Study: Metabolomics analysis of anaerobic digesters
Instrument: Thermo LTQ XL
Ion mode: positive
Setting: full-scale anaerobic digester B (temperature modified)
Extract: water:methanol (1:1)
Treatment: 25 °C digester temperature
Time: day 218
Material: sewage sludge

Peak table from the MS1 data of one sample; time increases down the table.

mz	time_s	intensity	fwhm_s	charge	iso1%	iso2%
155.154	891	1.1e4	24	-	-	-
221.022	891	1.0e4	12	-	-	-
411.322	891	1.0e4	24	-	-	-
198.483	891	7.5e3	12	-	-	-
158.012	892	4.1e5	4	-	-	-
241.049	892	5.9e4	82	-	-	-
158.986	892	2.8e4	12	-	-	-
358.012	892	2.6e4	59	-	-	-
255.989	892	2.6e4	76	-	-	-
496.956	892	1.9e4	14	-	-	-
256.944	892	1.1e4	6	-	-	-
436.254	892	8.0e3	13	-	-	-
158.984	893	2.5e4	16	-	-	-
104.992	894	3.6e4	10	-	-	-
246.206	895	2.5e4	61	-	-	-
200.105	895	1.2e4	59	-	-	-
200.035	895	1.2e4	13	-	-	-
199.982	895	1.1e4	7	-	-	-
309.098	895	9.6e3	14	-	-	-
60.057	895	9.0e3	6	-	-	-
168.123	895	9.0e3	7	-	-	-
204.016	896	6.5e4	85	-	-	-
307.488	896	2.5e4	16	-	-	-
200.031	896	2.3e4	21	-	-	-
165.109	897	2.9e5	10	1	5	-
355.945	897	1.0e4	35	-	-	-
316.001	897	6.6e4	64	-	-	-
182.031	897	4.0e4	30	-	-	-
223.010	897	1.5e4	33	-	-	-
274.274	898	1.3e4	13	-	-	-
590.425	898	1.1e4	23	-	-	-
200.019	899	5.0e4	19	-	-	-
377.007	899	4.9e4	49	-	-	-
98.975	899	4.7e4	12	-	-	-
147.112	899	3.3e4	23	-	-	-
146.094	899	2.4e4	27	-	-	-
104.107	899	1.5e4	4	-	-	-
158.000	899	1.2e4	23	-	-	-
480.279	899	1.2e4	12	-	-	-
218.974	899	1.1e4	20	-	-	-
146.099	899	1.0e4	5	-	-	-
122.964	899	7.5e3	8	-	-	-
474.974	900	3.3e4	60	-	-	-
356.472	900	2.7e4	35	-	-	-
200.013	900	1.9e4	6	-	-	-
325.072	900	1.4e4	23	-	-	-
82.026	900	1.4e4	5	-	-	-
286.483	900	1.3e4	7	-	-	-
524.304	900	1.0e4	15	-	-	-
98.965	900	8.0e3	19	-	-	-
256.951	901	2.7e4	10	-	-	-
153.090	901	1.4e4	32	-	-	-
217.105	901	1.2e4	14	-	-	-
200.036	901	1.2e4	14	-	-	-
96.921	901	1.1e4	6	-	-	-
218.029	901	9.2e3	5	-	-	-
199.180	901	8.0e3	5	-	-	-
202.019	902	2.0e4	45	-	-	-
391.224	902	9.6e3	20	-	-	-
200.027	903	5.4e4	56	-	-	-
306.263	903	9.3e3	7	-	-	-
180.978	904	1.9e5	56	-	-	-
77.071	904	2.4e4	19	-	-	-
158.993	904	9.4e3	6	-	-	-
320.978	905	1.4e4	39	-	-	-
218.038	905	1.0e4	14	-	-	-
177.007	905	2.0e4	5	-	-	-
146.095	905	1.7e4	6	-	-	-
436.943	905	1.5e4	5	-	-	-
164.119	905	1.4e4	19	-	-	-
146.099	905	1.2e4	24	-	-	-
98.000	905	8.2e3	12	-	-	-
287.117	906	7.9e4	40	-	-	-
218.996	906	4.0e4	7	-	-	-
213.934	906	2.3e4	31	-	-	-
200.032	906	2.3e4	29	-	-	-
256.947	906	1.8e4	25	-	-	-
414.321	906	1.5e4	38	-	-	-
158.993	906	1.2e4	12	-	-	-
411.321	906	1.1e4	14	-	-	-
82.026	906	1.0e4	19	-	-	-
260.044	907	1.7e5	89	1	8	9
102.033	907	1.9e4	10	-	-	-
200.036	907	1.3e4	10	-	-	-
212.086	907	1.1e4	5	-	-	-
192.052	907	1.0e4	11	-	-	-
123.091	908	4.3e5	20	-	-	-
98.975	908	5.4e4	16	-	-	-
220.021	908	4.6e4	64	-	-	-
301.008	908	1.1e4	9	-	-	-
279.038	908	9.7e3	12	-	-	-
435.250	909	2.6e4	20	-	-	-
298.994	909	2.4e4	33	-	-	-
164.049	909	1.8e4	157	-	-	-
568.333	909	1.1e4	7	-	-	-
192.544	909	9.5e3	7	-	-	-
158.012	910	3.5e5	4	-	-	-
158.987	910	1.7e4	7	-	-	-
65.019	910	1.1e4	9	-	-	-
200.028	911	4.5e4	17	-	-	-
178.125	911	3.1e4	49	-	-	-
105.042	911	2.4e4	26	-	-	-
155.154	911	1.1e4	11	-	-	-
193.142	911	1.1e4	13	-	-	-
339.971	911	8.7e3	8	-	-	-
164.120	912	1.6e4	28	-	-	-
60.045	912	1.4e4	6	-	-	-
164.094	912	1.0e4	12	-	-	-
163.132	912	9.9e3	8	-	-	-
200.945	912	9.2e3	8	-	-	-
151.096	913	1.4e4	51	-	-	-
415.958	913	1.2e4	10	-	-	-
259.060	913	9.8e3	12	-	-	-
172.152	913	8.8e3	8	-	-	-
290.512	913	7.6e3	7	-	-	-
391.284	914	1.5e4	6	-	-	-
208.557	914	1.3e4	13	-	-	-
158.981	914	1.1e4	13	-	-	-
165.109	915	2.5e5	6	-	-	-
104.992	915	3.1e4	50	-	-	-
199.941	915	1.1e4	53	-	-	-
162.989	915	9.0e3	21	-	-	-
452.918	915	8.9e3	14	-	-	-
98.964	915	7.7e3	23	-	-	-
168.123	916	8.1e3	10	-	-	-
294.929	917	5.8e4	76	-	-	-
256.951	917	2.2e4	13	-	-	-
164.171	917	1.7e4	54	-	-	-
436.944	917	1.6e4	20	-	-	-
512.930	917	1.5e4	34	-	-	-
330.897	917	1.3e4	50	-	-	-
232.929	917	1.3e4	18	-	-	-
326.066	917	1.2e4	27	-	-	-
288.117	917	1.2e4	7	-	-	-
122.964	917	9.5e3	10	-	-	-
158.985	918	2.2e4	10	-	-	-
60.057	918	1.3e4	11	-	-	-
194.648	918	9.9e3	88	-	-	-
217.105	919	1.0e4	6	-	-	-
267.172	919	9.4e3	18	-	-	-
365.157	919	9.2e3	8	-	-	-
391.224	920	1.0e4	5	-	-	-
199.982	920	1.0e4	17	-	-	-
66.149	920	1.3e4	92	-	-	-
339.971	920	9.8e3	6	-	-	-
218.974	920	8.9e3	29	-	-	-
60.063	921	3.6e4	12	-	-	-
200.042	921	3.2e4	15	-	-	-
192.052	921	1.1e4	9	-	-	-
420.280	921	8.9e3	10	-	-	-
207.159	921	8.0e3	13	-	-	-
200.019	922	5.6e4	9	-	-	-
158.003	922	9.7e3	7	-	-	-
83.060	922	9.6e3	10	-	-	-
158.001	922	9.5e3	25	-	-	-
287.116	923	6.3e4	7	-	-	-
81.520	923	2.0e4	8	-	-	-
286.107	923	1.2e4	9	-	-	-
219.021	923	8.5e3	7	-	-	-
158.012	924	3.4e5	20	-	-	-
164.106	924	7.3e4	18	-	-	-
200.018	924	4.7e4	16	-	-	-
164.080	924	1.6e4	22	-	-	-
159.999	924	1.5e4	53	-	-	-
164.140	924	1.3e4	23	-	-	-
158.985	925	3.0e4	24	-	-	-
112.895	925	2.0e4	12	-	-	-
286.119	925	1.1e4	14	-	-	-
221.022	925	7.8e3	4	-	-	-
82.026	927	9.3e3	13	-	-	-
411.322	928	1.2e4	29	-	-	-
287.116	929	7.4e4	9	-	-	-
326.067	929	1.4e4	71	-	-	-
98.000	929	1.3e4	9	-	-	-
163.133	929	1.1e4	12	-	-	-
124.086	929	8.9e3	11	-	-	-
273.167	929	8.2e3	8	-	-	-
164.116	930	2.4e4	16	-	-	-
166.113	930	1.5e4	6	-	-	-
568.331	930	9.9e3	21	-	-	-
166.115	930	8.8e3	13	-	-	-
105.042	931	2.1e4	20	-	-	-
197.956	931	1.3e4	13	-	-	-
72.879	931	9.0e3	86	-	-	-
139.999	931	8.7e3	5	-	-	-
228.002	931	8.7e3	11	-	-	-
193.143	931	8.6e3	20	-	-	-
199.001	932	7.7e3	7	-	-	-
164.106	933	5.4e4	8	-	-	-
146.093	933	2.8e4	10	-	-	-
391.284	933	1.3e4	24	-	-	-
320.978	933	9.0e3	5	-	-	-
98.975	934	4.0e4	8	-	-	-
191.022	935	1.7e4	66	-	-	-
223.010	935	1.4e4	27	-	-	-
217.104	935	1.2e4	16	-	-	-
143.994	935	1.2e4	55	-	-	-
480.280	935	1.1e4	47	-	-	-
155.154	935	1.1e4	9	-	-	-
364.091	935	9.5e3	16	-	-	-
377.007	936	3.0e4	31	-	-	-
325.073	936	1.7e4	15	-	-	-
150.094	936	1.2e4	48	-	-	-
104.107	936	2.0e4	12	-	-	-
330.897	936	1.2e4	36	-	-	-
192.052	936	9.6e3	11	-	-	-
508.331	936	9.5e3	8	-	-	-
590.426	936	9.0e3	28	-	-	-
164.107	937	6.0e4	4	-	-	-
200.027	937	4.1e4	16	-	-	-
167.110	937	7.7e3	6	-	-	-
59.059	938	3.4e4	13	-	-	-
219.013	938	8.6e3	7	-	-	-
164.122	938	8.1e3	5	-	-	-
158.012	939	2.9e5	13	1	4	-
242.087	939	1.1e4	4	-	-	-
124.086	940	1.2e4	13	-	-	-
59.047	940	9.4e3	106	-	-	-
287.116	941	6.8e4	7	-	-	-
98.975	941	3.3e4	4	-	-	-
118.086	941	2.2e4	6	-	-	-
370.295	941	1.8e4	42	-	-	-
455.347	941	1.7e4	105	-	-	-
83.060	941	9.8e3	15	-	-	-
202.056	941	9.4e3	24	-	-	-
77.071	942	2.8e4	11	-	-	-
158.986	942	2.4e4	8	-	-	-
268.097	942	2.1e4	20	-	-	-
305.157	942	8.2e3	7	-	-	-
201.026	943	1.9e5	60	-	-	-
130.159	943	8.4e4	475	1	11	-
200.019	943	3.8e4	11	-	-	-
59.061	943	1.5e4	12	-	-	-
163.132	943	1.0e4	7	-	-	-
436.254	943	7.6e3	22	-	-	-
60.063	944	3.7e4	20	-	-	-
267.171	944	1.1e4	17	-	-	-
109.076	944	8.3e3	24	-	-	-
81.988	944	5.2e4	52	-	-	-
287.116	946	6.5e4	5	-	-	-
98.975	946	3.4e4	23	-	-	-
436.944	946	1.4e4	13	-	-	-
199.180	946	9.1e3	8	-	-	-
98.000	946	9.1e3	6	-	-	-
206.992	946	8.2e3	6	-	-	-
296.927	946	7.6e3	6	-	-	-
200.017	947	3.6e4	6	-	-	-
256.950	947	1.3e4	9	-	-	-
166.114	947	1.2e4	18	-	-	-
356.472	947	1.1e4	5	-	-	-
256.953	948	1.3e4	19	-	-	-
155.154	949	1.3e4	41	-	-	-
261.047	949	1.2e4	30	-	-	-
286.121	949	1.0e4	9	-	-	-
172.907	950	9.9e3	10	-	-	-
176.139	951	3.7e4	17	-	-	-
59.061	951	2.9e4	3	-	-	-
208.990	951	8.6e3	15	-	-	-
157.997	951	8.3e3	4	-	-	-
287.116	952	7.7e4	13	-	-	-
114.091	952	2.0e4	10	-	-	-
158.980	952	1.0e4	20	-	-	-
102.034	952	8.4e3	8	-	-	-
164.104	952	2.4e4	19	-	-	-
256.939	952	1.5e4	58	-	-	-
185.021	952	1.2e4	15	-	-	-
243.287	952	1.1e4	50	-	-	-
325.072	953	1.4e4	12	-	-	-
274.274	953	1.3e4	6	-	-	-
256.947	953	1.3e4	24	-	-	-
217.105	953	1.1e4	18	-	-	-
158.001	954	1.0e4	16	-	-	-
139.987	954	8.7e3	10	-	-	-
82.026	954	8.3e3	7	-	-	-
165.965	954	7.9e3	9	-	-	-
164.107	955	5.6e4	23	-	-	-
164.101	955	1.1e4	7	-	-	-
200.028	956	3.0e4	14	-	-	-
277.478	957	1.4e4	35	-	-	-
301.984	957	1.0e4	11	-	-	-
302.305	957	9.3e3	11	-	-	-
164.116	958	2.6e4	20	-	-	-
104.107	958	2.1e4	23	-	-	-
200.031	958	1.7e4	33	-	-	-
118.086	959	3.9e4	35	-	-	-
112.895	959	2.2e4	33	-	-	-
105.042	959	1.9e4	40	-	-	-
80.993	959	1.8e4	13	-	-	-
452.918	959	1.5e4	25	-	-	-
568.332	960	1.2e4	23	-	-	-
96.921	960	1.4e4	20	-	-	-
257.968	960	9.7e3	21	-	-	-
165.109	961	1.7e5	12	-	-	-
180.978	961	1.4e5	57	-	-	-
232.929	961	1.0e4	17	-	-	-
355.945	961	8.5e3	5	-	-	-
256.946	962	1.7e4	7	-	-	-
325.071	962	1.3e4	12	-	-	-
496.956	962	9.1e3	21	-	-	-
222.026	963	7.7e3	6	-	-	-
87.091	964	1.7e4	8	-	-	-
286.120	964	1.2e4	10	-	-	-
223.010	964	9.9e3	19	-	-	-
411.322	964	9.3e3	24	-	-	-
267.172	964	7.6e3	11	-	-	-
546.399	965	2.1e4	9	-	-	-
463.306	965	1.3e4	7	-	-	-
146.099	965	9.6e3	18	-	-	-
195.122	965	7.4e3	7	-	-	-
74.096	966	1.2e5	67	-	-	-
287.116	966	6.9e4	15	-	-	-
200.018	966	3.3e4	9	-	-	-
112.896	966	2.8e4	23	-	-	-
104.992	966	2.3e4	20	-	-	-
242.087	966	1.2e4	55	-	-	-
200.008	966	9.1e3	12	-	-	-
274.274	967	8.6e3	8	-	-	-
302.305	968	7.5e3	6	-	-	-
204.995	968	1.6e4	6	-	-	-
321.131	968	9.5e3	6	-	-	-
590.426	968	9.3e3	9	-	-	-
358.368	968	8.3e3	9	-	-	-
306.264	969	9.3e3	16	-	-	-
200.011	969	9.2e3	12	-	-	-
200.018	970	2.5e4	5	-	-	-
164.116	970	2.0e4	23	-	-	-
139.989	970	9.2e3	14	-	-	-
157.997	970	9.2e3	18	-	-	-
117.113	972	1.7e4	19	-	-	-
325.072	973	1.4e4	16	-	-	-
158.986	974	2.3e4	9	-	-	-
146.093	974	2.1e4	10	-	-	-
277.104	974	9.9e3	15	-	-	-
464.305	975	8.5e3	8	-	-	-
219.037	976	1.8e4	22	-	-	-
391.284	976	1.4e4	28	-	-	-
158.012	976	2.2e5	10	1	4	-
523.302	976	3.9e4	141	-	-	-
98.975	976	2.7e4	5	-	-	-
77.071	976	2.6e4	15	-	-	-
480.279	976	1.3e4	27	-	-	-
139.999	976	1.1e4	18	-	-	-
268.102	976	9.2e3	4	-	-	-
256.947	977	1.0e4	14	-	-	-
101.071	978	5.7e4	75	-	-	-
200.018	978	2.8e4	9	-	-	-
166.113	978	1.1e4	23	-	-	-
320.979	978	8.7e3	5	-	-	-
242.284	979	6.0e4	467	-	-	-
200.042	979	1.7e4	25	-	-	-
199.001	979	7.5e3	8	-	-	-
98.975	980	3.0e4	12	-	-	-
112.895	980	2.8e4	10	-	-	-
436.944	980	1.2e4	7	-	-	-
61.047	980	9.8e3	9	-	-	-
267.171	980	8.4e3	9	-	-	-
81.520	980	8.0e3	5	-	-	-
79.991	981	1.2e4	9	-	-	-
139.991	981	1.2e4	17	-	-	-
158.986	981	1.1e4	6	-	-	-
551.355	981	9.9e3	10	-	-	-
109.076	982	8.4e3	21	-	-	-
317.989	983	1.0e4	4	-	-	-
256.952	984	1.5e4	12	-	-	-
146.094	984	1.2e4	6	-	-	-
168.123	984	8.4e3	22	-	-	-
59.073	984	7.7e3	20	-	-	-
164.107	984	4.8e4	10	-	-	-
325.072	984	1.7e4	20	-	-	-
105.042	984	1.6e4	21	-	-	-
200.019	985	2.9e4	11	-	-	-
151.096	985	1.7e4	74	-	-	-
206.991	985	1.5e4	20	-	-	-
79.990	985	1.5e4	21	-	-	-
370.295	985	1.4e4	28	-	-	-
83.060	985	1.1e4	22	-	-	-
139.987	985	1.1e4	10	-	-	-
199.001	985	9.5e3	10	-	-	-
158.984	986	2.1e4	7	-	-	-
104.992	986	2.0e4	15	-	-	-
307.488	986	1.5e4	8	-	-	-
150.094	986	9.8e3	18	-	-	-
60.045	987	1.1e4	12	-	-	-
286.120	987	1.0e4	9	-	-	-
87.091	988	7.5e4	20	-	-	-
81.520	988	1.2e4	12	-	-	-
159.999	988	1.2e4	22	-	-	-
149.023	988	9.3e3	7	-	-	-
193.143	990	1.1e4	8	-	-	-
256.946	990	9.9e3	5	-	-	-
77.071	991	2.5e4	4	-	-	-
201.020	991	8.8e3	12	-	-	-
326.068	992	1.3e4	10	-	-	-
274.274	992	1.2e4	29	-	-	-
185.021	992	8.5e3	9	-	-	-
72.879	992	8.0e3	19	-	-	-
158.012	992	1.9e5	9	-	-	-
114.892	992	1.0e4	6	-	-	-
268.097	993	1.9e4	17	-	-	-
87.091	994	8.4e4	20	-	-	-
